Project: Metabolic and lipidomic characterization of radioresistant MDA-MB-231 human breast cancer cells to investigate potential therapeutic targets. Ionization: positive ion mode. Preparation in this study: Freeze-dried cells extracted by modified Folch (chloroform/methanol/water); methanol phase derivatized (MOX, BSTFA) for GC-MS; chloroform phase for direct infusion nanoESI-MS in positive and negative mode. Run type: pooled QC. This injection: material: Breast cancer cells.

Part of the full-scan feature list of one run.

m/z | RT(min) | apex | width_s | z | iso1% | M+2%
613.1 | 1.32 | 1.8e4 | 5 | - | - | -
718.4 | 1.32 | 3.0e4 | 3 | - | - | -
820.9 | 1.32 | 2.7e4 | 8 | - | - | -
832.0 | 1.32 | 2.5e4 | 12 | - | - | -
613.0 | 1.32 | 2.4e4 | 7 | - | - | -
792.4 | 1.32 | 2.0e4 | 4 | - | - | -
640.1 | 1.32 | 1.8e4 | 4 | - | - | -
1054.6 | 1.32 | 1.8e4 | 1 | - | - | -
1014.8 | 1.32 | 2.5e4 | 5 | - | - | -
894.8 | 1.32 | 2.5e4 | 2 | - | - | -
685.2 | 1.32 | 2.0e4 | 3 | - | - | -
752.4 | 1.32 | 1.8e4 | 4 | - | - | -
1044.0 | 1.32 | 1.8e4 | 2 | 1 | 74 | -
1065.0 | 1.32 | 1.8e4 | 1 | - | - | -
1009.5 | 1.32 | 3.5e4 | 5 | - | - | -
816.6 | 1.32 | 3.1e4 | 9 | - | - | -
790.5 | 1.32 | 2.7e4 | 6 | - | - | -
835.0 | 1.32 | 2.7e4 | 4 | 1 | 61 | -
704.0 | 1.32 | 2.0e4 | 6 | - | - | -
537.2 | 1.32 | 1.8e4 | 6 | - | - | -
768.5 | 1.32 | 3.2e4 | 4 | - | - | -
776.4 | 1.32 | 2.2e4 | 2 | - | - | -
1034.9 | 1.32 | 2.1e4 | 1 | - | - | -
625.9 | 1.32 | 2.0e4 | 2 | - | - | -
686.1 | 1.32 | 2.0e4 | 5 | - | - | -
811.5 | 1.32 | 1.9e4 | 3 | - | - | -
1033.5 | 1.32 | 1.9e4 | 1 | - | - | -
798.4 | 1.32 | 1.8e4 | 2 | - | - | -
608.9 | 1.33 | 3.2e4 | 7 | - | - | -
817.2 | 1.33 | 2.7e4 | 1 | - | - | -
1037.6 | 1.33 | 2.0e4 | 6 | - | - | -
706.5 | 1.33 | 2.6e4 | 7 | - | - | -
669.1 | 1.33 | 1.9e4 | 4 | - | - | -
1073.0 | 1.33 | 1.9e4 | 2 | - | - | -
520.6 | 1.33 | 1.9e4 | 3 | - | - | -
1042.6 | 1.33 | 1.8e4 | 11 | - | - | -
773.5 | 1.33 | 1.8e4 | 2 | - | - | -
837.3 | 1.33 | 1.8e4 | 4 | - | - | -
703.5 | 1.33 | 2.5e4 | 5 | - | - | -
686.9 | 1.33 | 2.2e4 | 4 | - | - | -
